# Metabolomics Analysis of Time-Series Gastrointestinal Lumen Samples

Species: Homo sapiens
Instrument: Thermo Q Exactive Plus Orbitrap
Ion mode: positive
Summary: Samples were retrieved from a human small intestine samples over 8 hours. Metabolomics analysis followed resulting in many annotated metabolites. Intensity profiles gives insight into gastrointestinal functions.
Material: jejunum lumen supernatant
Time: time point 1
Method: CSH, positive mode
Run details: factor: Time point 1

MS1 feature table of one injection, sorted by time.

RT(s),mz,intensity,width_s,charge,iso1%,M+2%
24,507.220,9.4e4,2,-,-,-
24,238.072,8.0e4,2,-,-,-
24,127.039,7.7e4,2,-,-,-
24,347.096,7.4e4,2,-,-,-
24,599.364,7.3e4,2,-,-,-
24,275.086,4.3e5,2,-,-,-
24,187.058,4.2e5,2,-,-,-
24,231.085,4.2e5,2,-,-,-
24,392.223,3.7e5,2,-,-,-
24,350.255,3.1e5,3,-,-,-
24,180.087,2.6e5,2,-,-,-
24,357.178,2.5e5,2,-,-,-
24,367.130,2.2e5,2,-,-,-
24,296.171,1.7e5,2,-,-,-
24,297.155,1.6e5,2,-,-,-
24,338.207,1.5e5,4,-,-,-
24,366.204,1.4e5,3,-,-,-
24,263.140,1.3e5,2,-,-,-
24,215.076,1.3e5,2,-,-,-
24,371.180,1.3e5,2,-,-,-
24,227.087,1.2e5,2,-,-,-
24,280.265,1.2e5,6,-,-,-
24,415.212,1.2e5,3,-,-,-
24,302.307,1.1e5,3,-,-,-
24,253.129,9.7e4,2,-,-,-
24,402.235,9.3e4,2,-,-,-
24,276.200,9.1e4,3,-,-,-
24,378.207,9.0e4,2,-,-,-
24,247.061,8.8e4,2,-,-,-
24,489.298,7.8e4,2,-,-,-
25,139.051,4.5e5,2,-,-,-
25,189.074,4.4e5,2,-,-,-
25,217.069,4.4e5,2,-,-,-
25,381.081,4.3e5,1,-,-,-
25,344.229,3.7e5,4,-,-,-
25,164.129,3.4e5,1,-,-,-
25,388.256,3.4e5,2,-,-,-
25,134.118,3.2e5,3,-,-,-
25,150.113,2.9e5,2,-,-,-
25,140.069,2.7e5,1,-,-,-
25,225.097,2.2e5,1,-,-,-
25,162.113,2.0e5,2,-,-,-
25,275.111,1.9e5,2,-,-,-
25,432.282,1.9e5,5,-,-,-
25,166.108,1.9e5,2,-,-,-
25,267.133,1.6e5,5,-,-,-
25,350.209,1.5e5,2,-,-,-
25,241.204,1.4e5,1,-,-,-
25,202.070,1.3e5,2,-,-,-
25,314.182,1.2e5,2,-,-,-
25,476.308,1.2e5,2,-,-,-
25,153.066,1.2e5,3,-,-,-
25,316.188,1.1e5,2,-,-,-
25,213.125,1.1e5,2,-,-,-
25,318.204,1.0e5,4,-,-,-
25,246.244,1.0e5,3,-,-,-
25,275.279,9.8e4,3,-,-,-
25,447.262,9.8e4,2,-,-,-
25,144.102,9.6e4,3,-,-,-
25,243.135,9.5e4,4,-,-,-
25,204.124,9.2e4,2,-,-,-
25,270.156,8.1e4,2,-,-,-
25,283.176,4.7e5,4,-,-,-
25,168.124,4.1e5,3,-,-,-
25,121.040,3.8e5,2,-,-,-
25,284.208,3.7e5,5,-,-,-
25,240.181,3.6e5,4,-,-,-
25,196.156,3.6e5,4,-,-,-
25,212.150,3.2e5,4,-,-,-
25,192.160,2.9e5,2,-,-,-
25,132.102,2.6e5,3,-,-,-
25,129.103,2.4e5,2,-,-,-
25,267.112,2.3e5,3,-,-,-
25,158.154,2.2e5,2,-,-,-
25,184.134,1.9e5,4,-,-,-
25,277.106,1.8e5,2,-,-,-
25,188.071,1.7e5,5,-,-,-
25,199.108,1.4e5,2,-,-,-
25,133.086,1.3e5,3,-,-,-
25,146.118,1.2e5,2,-,-,-
25,226.143,1.2e5,3,-,-,-
25,128.107,1.0e5,2,-,-,-
25,208.155,9.7e4,4,-,-,-
25,136.062,9.5e4,4,-,-,-
25,252.159,9.4e4,4,-,-,-
25,177.113,8.3e4,3,-,-,-
25,126.092,7.5e4,3,-,-,-
26,123.056,3.3e5,4,-,-,-
26,156.139,2.2e5,2,-,-,-
26,144.139,1.6e5,3,-,-,-
26,132.139,1.5e5,3,-,-,-
26,154.123,1.3e5,4,-,-,-
26,190.145,9.5e4,3,-,-,-
26,399.068,9.5e4,3,-,-,-
26,240.161,8.8e4,5,-,-,-
26,158.020,7.5e4,4,-,-,-
26,208.134,7.4e4,2,-,-,-
26,174.150,2.3e5,3,-,-,-
26,150.056,1.1e5,4,-,-,-
26,214.116,8.7e4,8,-,-,-
26,197.168,8.1e4,10,-,-,-
27,166.087,3.5e5,5,-,-,-
27,299.127,2.8e5,2,-,-,-
27,185.129,2.8e5,4,-,-,-
27,198.177,2.2e5,16,-,-,-
27,205.098,1.3e5,4,-,-,-
27,177.103,1.3e5,2,-,-,-
27,170.155,1.1e5,2,-,-,-
27,157.084,1.0e5,4,-,-,-
27,158.118,9.3e4,3,-,-,-
27,196.097,8.7e4,2,-,-,-
27,218.140,8.1e4,3,-,-,-
27,295.117,7.9e4,3,-,-,-
27,244.098,7.5e4,4,-,-,-
27,211.145,4.8e5,2,-,-,-
27,385.196,4.8e5,2,-,-,-
27,151.112,4.6e5,2,-,-,-
27,170.118,4.0e5,4,-,-,-
27,203.140,4.0e5,3,-,-,-
27,288.182,3.9e5,3,-,-,-
27,314.281,3.8e5,2,-,-,-
27,245.187,3.7e5,3,-,-,-
27,330.240,3.5e5,2,-,-,-
27,356.328,3.5e5,2,-,-,-
27,209.166,3.3e5,2,-,-,-
27,230.176,3.1e5,5,-,-,-
27,186.149,3.1e5,3,-,-,-
27,184.007,3.0e5,3,-,-,-
27,215.126,2.9e5,2,-,-,-
27,210.111,2.9e5,3,-,-,-
27,279.172,2.7e5,2,-,-,-
27,249.159,2.6e5,3,-,-,-
27,477.309,2.6e5,3,-,-,-
27,475.327,2.5e5,2,-,-,-
27,318.192,2.4e5,4,-,-,-
27,138.092,2.4e5,5,-,-,-
27,274.214,2.3e5,2,-,-,-
27,328.297,2.3e5,2,-,-,-
27,270.219,2.3e5,3,-,-,-
27,367.130,2.2e5,2,-,-,-
27,210.171,2.1e5,2,-,-,-
27,197.129,2.1e5,2,-,-,-
27,152.071,2.1e5,4,-,-,-
27,155.155,2.1e5,3,-,-,-
27,155.107,2.1e5,2,-,-,-
27,358.162,2.0e5,3,-,-,-
27,246.171,1.9e5,3,-,-,-
27,144.175,1.9e5,3,-,-,-
27,208.098,1.9e5,3,-,-,-
27,371.181,1.8e5,2,-,-,-
27,300.266,1.8e5,1,-,-,-
27,277.177,1.8e5,2,-,-,-
27,302.209,1.7e5,5,-,-,-
27,431.267,1.6e5,2,-,-,-
27,304.177,1.6e5,4,-,-,-
27,657.306,1.6e5,3,-,-,-
27,206.082,1.6e5,3,-,-,-
27,128.144,1.6e5,3,-,-,-
27,194.082,1.5e5,3,-,-,-
27,142.123,1.5e5,4,-,-,-
27,224.129,1.5e5,4,-,-,-
27,124.076,1.5e5,3,-,-,-
27,214.068,1.5e5,14,-,-,-
27,290.161,1.5e5,3,-,-,-
27,313.156,1.4e5,2,1,36,-
27,186.113,1.4e5,2,-,-,-
27,426.207,1.4e5,2,-,-,-
27,152.108,1.3e5,2,-,-,-
27,215.140,1.3e5,3,-,-,-
27,360.214,1.2e5,3,-,-,-
27,532.278,1.2e5,3,-,-,-
27,168.139,1.2e5,4,-,-,-
27,228.160,1.2e5,5,-,-,-
27,234.171,1.1e5,2,-,-,-
27,225.111,1.1e5,3,-,-,-
27,447.262,1.1e5,2,-,-,-
27,228.174,1.1e5,2,-,-,-
27,362.255,1.1e5,2,-,-,-
27,232.155,1.1e5,2,-,-,-
27,156.103,1.1e5,2,-,-,-
27,168.103,1.0e5,2,-,-,-
27,318.183,1.0e5,2,-,-,-
27,243.171,1.0e5,1,-,-,-
27,328.214,1.0e5,3,-,-,-
27,142.160,9.8e4,2,-,-,-
27,278.161,9.5e4,2,-,-,-
27,124.113,8.9e4,3,-,-,-
27,210.186,8.9e4,3,-,-,-
27,417.251,8.5e4,2,-,-,-
27,181.098,8.4e4,2,-,-,-
27,287.198,7.8e4,3,-,-,-
27,217.192,4.4e5,2,-,-,-
27,272.234,4.0e5,2,-,-,-
27,188.129,3.5e5,3,-,-,-
27,217.155,3.2e5,3,-,-,-
27,514.362,3.1e5,2,1,29,-
27,233.187,3.1e5,3,-,-,-
27,336.193,3.0e5,2,-,-,-
27,145.077,2.8e5,2,-,-,-
27,125.987,2.7e5,41,-,-,-
27,146.154,2.6e5,3,-,-,-
27,122.097,2.5e5,3,-,-,-
27,332.220,2.4e5,2,-,-,-
27,169.086,2.4e5,3,-,-,-
27,238.202,2.4e5,2,-,-,-
27,164.071,2.3e5,2,-,-,-
27,346.235,2.0e5,2,-,-,-
27,164.121,2.0e5,2,-,-,-
27,183.102,2.0e5,3,-,-,-
27,133.102,1.9e5,3,-,-,-
27,302.197,1.8e5,3,-,-,-
27,364.235,1.7e5,2,-,-,-
27,269.187,1.6e5,2,-,-,-
27,222.113,1.5e5,4,-,-,-
27,351.135,1.4e5,4,-,-,-
27,414.237,1.4e5,2,-,-,-
27,476.220,1.4e5,2,-,-,-
27,374.230,1.4e5,2,-,-,-
27,167.013,1.4e5,4,-,-,-
27,332.208,1.3e5,3,-,-,-
27,262.166,1.3e5,3,-,-,-
27,498.403,1.3e5,2,-,-,-
27,274.202,1.3e5,4,-,-,-
27,217.144,1.2e5,2,-,-,-
27,178.087,1.2e5,3,-,-,-
27,200.129,1.2e5,3,-,-,-
27,294.192,1.1e5,2,-,-,-
27,220.098,1.0e5,4,-,-,-
27,210.059,1.0e5,3,-,-,-
27,250.108,9.9e4,2,-,-,-
27,133.077,9.6e4,2,-,-,-
27,299.148,9.3e4,3,-,-,-
27,236.093,9.0e4,2,-,-,-
27,316.213,8.9e4,5,-,-,-
27,181.087,8.7e4,3,-,-,-
27,199.181,8.4e4,5,-,-,-
27,209.129,8.1e4,2,-,-,-
28,238.100,3.7e5,3,-,-,-
28,387.215,3.6e5,2,-,-,-
28,198.150,3.3e5,4,-,-,-
28,352.234,1.9e5,3,-,-,-
28,167.107,1.9e5,3,-,-,-
28,325.250,1.6e5,2,-,-,-
28,290.197,1.6e5,4,-,-,-
28,292.213,1.2e5,2,-,-,-
28,260.151,1.2e5,4,-,-,-
28,211.134,1.1e5,5,-,-,-
28,274.166,1.1e5,3,-,-,-
28,186.186,1.0e5,4,-,-,-
28,244.155,1.0e5,3,-,-,-
28,240.197,1.0e5,4,-,-,-
28,327.143,9.8e4,2,-,-,-
28,272.151,9.3e4,4,-,-,-
28,220.170,8.7e4,4,-,-,-
28,300.182,8.7e4,5,-,-,-
28,287.150,8.0e4,2,-,-,-
28,202.145,7.9e4,3,-,-,-
28,258.171,7.9e4,5,-,-,-
28,204.103,7.7e4,2,-,-,-
28,336.239,3.2e5,2,-,-,-
28,366.250,3.0e5,2,-,-,-
28,343.174,2.6e5,2,-,-,-
28,240.097,1.4e5,2,-,-,-
28,397.271,1.1e5,2,-,-,-
28,294.171,1.1e5,2,-,-,-
28,276.182,1.1e5,4,-,-,-
28,385.184,1.0e5,2,-,-,-
28,360.239,9.6e4,4,-,-,-
28,185.118,8.9e4,2,-,-,-
28,304.213,8.5e4,3,-,-,-
28,280.176,8.5e4,5,-,-,-
28,336.203,7.6e4,3,-,-,-
29,176.071,4.2e5,2,-,-,-
29,346.224,2.5e5,3,-,-,-
29,212.166,2.3e5,5,-,-,-
29,248.150,2.3e5,2,-,-,-
29,216.160,2.1e5,3,-,-,-
29,171.102,1.6e5,2,-,-,-
29,222.148,1.2e5,3,-,-,-
29,153.092,9.6e4,4,-,-,-
29,200.165,4.3e5,2,-,-,-
29,225.160,3.0e5,2,-,-,-
29,149.060,2.3e5,2,-,-,-
29,382.245,2.1e5,2,-,-,-
29,231.171,2.1e5,2,-,-,-
29,214.071,2.0e5,5,-,-,-
29,354.213,1.6e5,2,-,-,-
29,245.223,1.5e5,2,-,-,-
29,233.080,1.5e5,2,-,-,-
29,359.169,1.4e5,2,-,-,-
29,348.239,1.3e5,5,-,-,-
29,216.196,1.2e5,3,-,-,-
29,376.235,1.1e5,5,-,-,-
29,217.099,7.8e4,7,-,-,-
29,256.155,7.5e4,2,-,-,-
30,214.144,3.9e5,7,-,-,-
30,320.208,3.4e5,2,-,-,-
30,235.155,2.9e5,2,-,-,-
30,327.122,2.1e5,2,-,-,-
30,318.229,1.7e5,3,-,-,-
30,290.233,1.4e5,2,-,-,-
30,158.191,1.4e5,4,-,-,-
30,252.182,1.3e5,2,-,-,-
30,280.213,1.1e5,2,-,-,-
30,390.287,1.1e5,2,-,-,-
30,333.203,1.0e5,2,-,-,-
30,267.158,8.7e4,3,-,-,-
30,225.149,8.6e4,3,-,-,-
30,252.218,4.7e5,2,-,-,-
30,266.174,4.5e5,2,-,-,-
30,309.228,1.8e5,2,-,-,-
30,190.087,1.7e5,3,-,-,-
30,324.182,1.6e5,2,-,-,-
30,208.171,1.2e5,2,-,-,-
30,227.165,1.1e5,3,-,-,-
30,260.187,1.1e5,6,-,-,-
30,214.958,1.1e5,9,-,-,-
30,183.139,9.1e4,2,-,-,-
30,131.107,8.3e4,2,-,-,-
30,420.260,7.7e4,3,-,-,-
30,404.266,7.5e4,4,-,-,-
31,308.208,3.3e5,2,-,-,-
31,362.219,2.6e5,3,-,-,-
31,299.234,2.3e5,2,-,-,-
31,466.318,1.7e5,1,-,-,-
31,285.132,8.7e4,4,-,-,-
31,159.027,8.1e4,34,-,-,-
31,322.224,7.8e4,5,-,-,-
31,164.137,7.6e4,4,-,-,-
31,144.983,4.3e5,97,-,-,-
31,214.181,2.3e5,3,-,-,-
31,320.244,2.1e5,4,-,-,-
31,245.187,1.9e5,2,-,-,-
31,278.161,1.7e5,2,-,-,-
31,201.113,1.5e5,2,-,-,-
31,276.145,1.0e5,2,-,-,-
31,259.239,9.9e4,4,-,-,-
31,236.163,9.5e4,2,-,-,-
31,158.035,8.6e4,6,-,-,-
31,215.106,8.6e4,7,-,-,-
31,294.244,8.3e4,2,-,-,-
31,242.212,7.7e4,2,-,-,-
32,348.276,4.2e5,3,-,-,-
32,350.219,1.6e5,2,-,-,-
32,293.197,1.1e5,1,-,-,-
32,195.139,1.1e5,3,-,-,-
32,124.087,9.3e4,4,-,-,-
32,182.986,7.6e4,10,-,-,-
32,364.234,3.9e5,2,-,-,-
32,123.117,3.2e5,3,-,-,-
32,341.158,2.4e5,2,-,-,-
32,336.203,2.3e5,2,-,-,-
32,474.344,2.3e5,2,-,-,-
32,354.265,1.6e5,2,-,-,-
32,322.187,1.5e5,3,-,-,-
32,325.200,1.4e5,2,-,-,-
32,451.268,1.4e5,2,-,-,-
32,446.313,1.2e5,2,-,-,-
32,198.150,1.2e5,2,-,-,-
32,301.166,8.8e4,2,-,-,-
32,196.219,8.5e4,5,-,-,-
32,158.097,8.4e4,2,-,-,-
32,326.234,7.6e4,3,-,-,-
33,376.271,1.5e5,3,-,-,-
33,291.196,1.4e5,2,-,-,-
33,198.195,1.2e5,48,-,-,-
33,246.244,8.7e4,9,-,-,-
33,353.195,8.2e4,3,-,-,-
33,123.081,1.8e5,9,-,-,-
33,272.234,1.0e5,3,-,-,-
33,193.159,2.4e5,4,1,24,-
33,175.149,2.1e5,3,-,-,-
33,266.153,1.2e5,3,-,-,-
33,315.302,9.0e4,3,-,-,-
33,329.318,7.8e4,2,-,-,-
34,211.170,2.4e5,3,-,-,-
34,261.111,1.8e5,2,-,-,-
34,178.993,9.2e4,2,-,-,-
34,233.175,8.6e4,2,-,-,-
34,292.177,4.4e5,2,-,-,-
34,292.264,3.6e5,2,-,-,-
34,320.208,2.4e5,3,-,-,-
34,271.155,1.8e5,2,-,-,-
34,215.128,1.5e5,2,-,-,-
34,442.339,8.9e4,2,-,-,-
35,380.266,2.5e5,2,-,-,-
35,184.170,1.2e5,1,-,-,-
35,143.155,9.4e4,5,-,-,-
35,200.975,8.1e4,4,-,-,-
35,336.254,8.6e4,2,-,-,-
36,387.182,4.9e5,2,1,27,-
36,400.307,1.5e5,3,-,-,-
36,279.094,1.1e5,2,-,-,-
36,254.213,9.7e4,1,-,-,-
36,348.239,9.6e4,2,-,-,-
36,422.276,8.6e4,2,-,-,-
36,186.222,7.7e4,2,-,-,-
36,288.197,2.1e5,2,-,-,-
36,348.203,1.9e5,2,-,-,-
36,432.312,1.6e5,2,-,-,-
